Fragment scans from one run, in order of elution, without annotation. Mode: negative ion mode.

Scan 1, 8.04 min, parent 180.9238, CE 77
ProductMz | 41.015 | 66.126 | 69.303 | 73.434 | 83.025 | 95.163 | 180.924
INTENSITY | 19 | 15 | 14 | 14 | 100 | 15 | 33

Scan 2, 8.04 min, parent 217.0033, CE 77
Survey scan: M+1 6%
ProductMz | 59.014 | 174.993 | 217.003
INTENSITY | 100 | 25 | 8

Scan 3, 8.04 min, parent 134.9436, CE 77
ProductMz | 51.001 | 59.014
INTENSITY | 44 | 100

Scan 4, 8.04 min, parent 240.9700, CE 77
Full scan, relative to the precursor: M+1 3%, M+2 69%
ProductMz | 59.014 | 83.237 | 123.511
INTENSITY | 100 | 5 | 4

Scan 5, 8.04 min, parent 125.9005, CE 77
ProductMz | 45.128 | 52.227 | 56.598 | 67.187 | 73.700 | 102.667 | 121.998 | 125.900
INTENSITY | 3 | 2 | 2 | 3 | 3 | 3 | 3 | 100

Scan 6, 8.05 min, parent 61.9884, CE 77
ProductMz | 45.994 | 61.988
INTENSITY | 6 | 100

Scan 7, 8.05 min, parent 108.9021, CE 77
ProductMz | 67.030 | 100.984 | 108.902
INTENSITY | 56 | 32 | 100

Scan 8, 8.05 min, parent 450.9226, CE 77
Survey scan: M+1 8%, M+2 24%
ProductMz | 59.014 | 156.991
INTENSITY | 100 | 29

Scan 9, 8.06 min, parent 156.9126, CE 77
ProductMz | 59.014
INTENSITY | 100

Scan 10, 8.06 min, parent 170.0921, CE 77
ProductMz | 72.009 | 137.952 | 153.066 | 170.091
INTENSITY | 62 | 28 | 100 | 66

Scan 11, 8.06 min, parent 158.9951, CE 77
ProductMz | 59.014 | 61.018
INTENSITY | 100 | 6

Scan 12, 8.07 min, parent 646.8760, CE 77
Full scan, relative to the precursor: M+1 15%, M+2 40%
ProductMz | 156.991
INTENSITY | 100

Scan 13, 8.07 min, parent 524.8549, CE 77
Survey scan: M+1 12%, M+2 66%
ProductMz | 59.014 | 94.925 | 94.953 | 101.069 | 132.947 | 156.991 | 217.777 | 433.377 | 474.315
INTENSITY | 55 | 10 | 9 | 10 | 100 | 12 | 12 | 11 | 10

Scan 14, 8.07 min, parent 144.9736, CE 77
ProductMz | 44.998 | 52.530 | 52.758 | 59.014 | 72.138
INTENSITY | 100 | 8 | 10 | 52 | 9

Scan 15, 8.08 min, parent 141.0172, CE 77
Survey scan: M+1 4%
ProductMz | 59.014
INTENSITY | 100

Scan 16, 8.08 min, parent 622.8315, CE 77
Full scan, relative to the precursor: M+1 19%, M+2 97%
ProductMz | 72.751 | 73.906 | 132.947 | 156.992
INTENSITY | 9 | 9 | 100 | 39

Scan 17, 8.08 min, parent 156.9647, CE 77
ProductMz | 59.014
INTENSITY | 100

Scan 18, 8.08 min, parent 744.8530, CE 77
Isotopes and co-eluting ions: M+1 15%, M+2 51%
ProductMz | 156.991
INTENSITY | 100

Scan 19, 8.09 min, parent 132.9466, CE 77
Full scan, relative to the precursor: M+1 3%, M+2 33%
ProductMz | 45.927 | 52.998 | 59.014
INTENSITY | 7 | 7 | 100

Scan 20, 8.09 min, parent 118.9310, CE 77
ProductMz | 44.998 | 60.975 | 76.970
INTENSITY | 31 | 33 | 100

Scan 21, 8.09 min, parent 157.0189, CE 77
ProductMz | 59.014
INTENSITY | 100

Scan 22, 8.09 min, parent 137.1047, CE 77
ProductMz | 59.014 | 66.010 | 92.978 | 93.035 | 104.001 | 137.105
INTENSITY | 7 | 6 | 6 | 8 | 6 | 100

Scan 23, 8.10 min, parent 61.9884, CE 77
ProductMz | 45.994 | 61.988
INTENSITY | 9 | 100

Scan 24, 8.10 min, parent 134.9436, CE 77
ProductMz | 43.147 | 51.583 | 59.014 | 71.651 | 72.338 | 92.820 | 130.484
INTENSITY | 17 | 17 | 100 | 17 | 18 | 19 | 19

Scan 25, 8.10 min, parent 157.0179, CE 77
ProductMz | 59.014
INTENSITY | 100

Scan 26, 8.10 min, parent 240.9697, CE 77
ProductMz | 59.014 | 101.619
INTENSITY | 100 | 5

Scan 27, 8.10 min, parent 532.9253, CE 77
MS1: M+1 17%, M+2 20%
ProductMz | 59.014 | 95.990 | 141.017 | 384.343 | 473.698
INTENSITY | 100 | 15 | 83 | 16 | 16

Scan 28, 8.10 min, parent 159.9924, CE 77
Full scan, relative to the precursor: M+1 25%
ProductMz | 59.014 | 60.017 | 61.989 | 99.111
INTENSITY | 74 | 64 | 100 | 12

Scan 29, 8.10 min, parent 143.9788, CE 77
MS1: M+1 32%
ProductMz | 44.998 | 46.002 | 59.014 | 60.017
INTENSITY | 100 | 39 | 45 | 66

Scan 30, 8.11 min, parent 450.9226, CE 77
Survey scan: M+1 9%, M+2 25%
ProductMz | 59.014 | 156.991
INTENSITY | 100 | 44

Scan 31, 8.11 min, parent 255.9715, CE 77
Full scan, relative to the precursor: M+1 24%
ProductMz | 52.750 | 59.014 | 60.017 | 65.413 | 66.333 | 81.341 | 109.211 | 129.234
INTENSITY | 14 | 100 | 58 | 15 | 14 | 14 | 14 | 14

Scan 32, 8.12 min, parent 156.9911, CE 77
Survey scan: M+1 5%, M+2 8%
ProductMz | 59.014
INTENSITY | 100

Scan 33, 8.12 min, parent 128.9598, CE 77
ProductMz | 44.998 | 106.899
INTENSITY | 100 | 15

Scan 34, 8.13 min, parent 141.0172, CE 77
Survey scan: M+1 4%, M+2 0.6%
ProductMz | 59.014
INTENSITY | 100

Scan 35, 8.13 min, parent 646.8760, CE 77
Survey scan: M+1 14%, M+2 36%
ProductMz | 156.991
INTENSITY | 100

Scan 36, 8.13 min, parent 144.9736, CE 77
ProductMz | 44.998 | 59.014
INTENSITY | 100 | 59

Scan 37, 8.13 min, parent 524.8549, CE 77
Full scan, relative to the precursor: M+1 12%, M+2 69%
ProductMz | 59.014 | 105.692 | 115.069 | 130.209 | 132.946 | 148.270
INTENSITY | 72 | 17 | 19 | 17 | 100 | 17

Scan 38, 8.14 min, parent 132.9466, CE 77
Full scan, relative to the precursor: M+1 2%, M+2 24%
ProductMz | 55.784 | 59.014 | 71.978 | 73.815 | 77.401 | 87.784 | 101.705 | 104.250 | 104.563
INTENSITY | 11 | 100 | 11 | 10 | 10 | 11 | 10 | 10 | 11

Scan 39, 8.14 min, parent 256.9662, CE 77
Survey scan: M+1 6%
ProductMz | 53.696 | 58.437 | 59.014 | 61.521 | 66.163 | 136.520
INTENSITY | 8 | 7 | 100 | 7 | 8 | 7

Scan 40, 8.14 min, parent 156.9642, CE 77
ProductMz | 59.014
INTENSITY | 100

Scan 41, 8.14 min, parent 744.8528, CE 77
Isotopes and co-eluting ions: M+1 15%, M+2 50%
ProductMz | 78.755 | 81.613 | 95.193 | 156.991 | 222.417
INTENSITY | 10 | 8 | 9 | 100 | 9

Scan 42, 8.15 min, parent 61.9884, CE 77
ProductMz | 45.994 | 61.989
INTENSITY | 9 | 100

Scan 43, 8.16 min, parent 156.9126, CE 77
ProductMz | 59.014
INTENSITY | 100

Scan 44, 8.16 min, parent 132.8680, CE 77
ProductMz | 44.508 | 59.014 | 95.661 | 115.594 | 132.868
INTENSITY | 3 | 13 | 4 | 3 | 100

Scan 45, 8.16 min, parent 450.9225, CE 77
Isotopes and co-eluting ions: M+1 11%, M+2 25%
ProductMz | 59.014 | 156.991
INTENSITY | 100 | 47

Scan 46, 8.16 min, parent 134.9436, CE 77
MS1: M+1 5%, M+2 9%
ProductMz | 59.014 | 60.802 | 72.692 | 77.262 | 106.360 | 107.582 | 115.601
INTENSITY | 100 | 48 | 42 | 46 | 55 | 46 | 49

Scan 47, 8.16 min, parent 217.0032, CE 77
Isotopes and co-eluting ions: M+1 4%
ProductMz | 59.014 | 174.993 | 217.003
INTENSITY | 100 | 23 | 8

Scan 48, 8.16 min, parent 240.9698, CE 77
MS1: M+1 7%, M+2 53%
ProductMz | 56.136 | 59.014 | 59.686 | 110.656 | 124.262 | 186.416 | 234.208
INTENSITY | 4 | 100 | 5 | 5 | 5 | 5 | 5

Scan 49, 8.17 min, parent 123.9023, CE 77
ProductMz | 41.424 | 66.224 | 74.802 | 95.002 | 112.699 | 123.902
INTENSITY | 2 | 2 | 3 | 2 | 2 | 100

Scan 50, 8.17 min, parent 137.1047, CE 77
ProductMz | 93.035 | 93.045 | 137.105
INTENSITY | 12 | 9 | 100

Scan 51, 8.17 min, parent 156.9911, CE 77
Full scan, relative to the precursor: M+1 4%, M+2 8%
ProductMz | 59.014
INTENSITY | 100

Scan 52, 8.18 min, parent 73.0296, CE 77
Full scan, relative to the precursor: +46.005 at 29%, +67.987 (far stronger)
ProductMz | 40.665
INTENSITY | 100

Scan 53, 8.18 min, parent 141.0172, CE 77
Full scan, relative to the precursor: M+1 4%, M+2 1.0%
ProductMz | 59.014
INTENSITY | 100

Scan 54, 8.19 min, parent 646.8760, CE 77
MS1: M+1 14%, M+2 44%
ProductMz | 97.224 | 130.500 | 151.394 | 156.991 | 168.286 | 176.460 | 544.611
INTENSITY | 22 | 21 | 22 | 100 | 20 | 17 | 18

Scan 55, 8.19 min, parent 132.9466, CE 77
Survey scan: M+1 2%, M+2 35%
ProductMz | 59.014 | 59.279 | 61.210
INTENSITY | 100 | 28 | 26

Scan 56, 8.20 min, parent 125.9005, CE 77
ProductMz | 52.124 | 55.108 | 60.307 | 83.880 | 90.892 | 96.148 | 125.900
INTENSITY | 2 | 2 | 2 | 2 | 2 | 2 | 100

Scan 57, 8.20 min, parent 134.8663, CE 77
ProductMz | 46.066 | 59.014 | 70.924 | 95.059 | 116.005 | 134.866
INTENSITY | 1 | 2 | 1 | 1 | 1 | 100

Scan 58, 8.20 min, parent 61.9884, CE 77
ProductMz | 45.994 | 61.989
INTENSITY | 8 | 100

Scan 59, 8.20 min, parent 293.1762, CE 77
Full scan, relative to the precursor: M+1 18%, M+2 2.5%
ProductMz | 90.911 | 202.205 | 220.148 | 221.155 | 236.104
INTENSITY | 13 | 11 | 48 | 100 | 46

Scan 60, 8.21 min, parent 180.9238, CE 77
ProductMz | 41.015 | 44.042 | 83.025 | 101.998 | 112.923 | 180.925
INTENSITY | 9 | 10 | 100 | 9 | 17 | 30

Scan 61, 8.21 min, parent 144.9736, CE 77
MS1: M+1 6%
ProductMz | 44.998 | 59.014 | 87.476 | 127.103 | 132.497
INTENSITY | 100 | 57 | 22 | 21 | 23

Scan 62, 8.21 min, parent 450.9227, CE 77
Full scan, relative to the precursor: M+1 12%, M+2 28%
ProductMz | 59.014 | 156.992 | 160.090 | 187.040
INTENSITY | 100 | 36 | 8 | 9

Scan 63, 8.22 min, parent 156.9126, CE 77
ProductMz | 59.014
INTENSITY | 100

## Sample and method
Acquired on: Thermo Orbitrap Exploris 240
This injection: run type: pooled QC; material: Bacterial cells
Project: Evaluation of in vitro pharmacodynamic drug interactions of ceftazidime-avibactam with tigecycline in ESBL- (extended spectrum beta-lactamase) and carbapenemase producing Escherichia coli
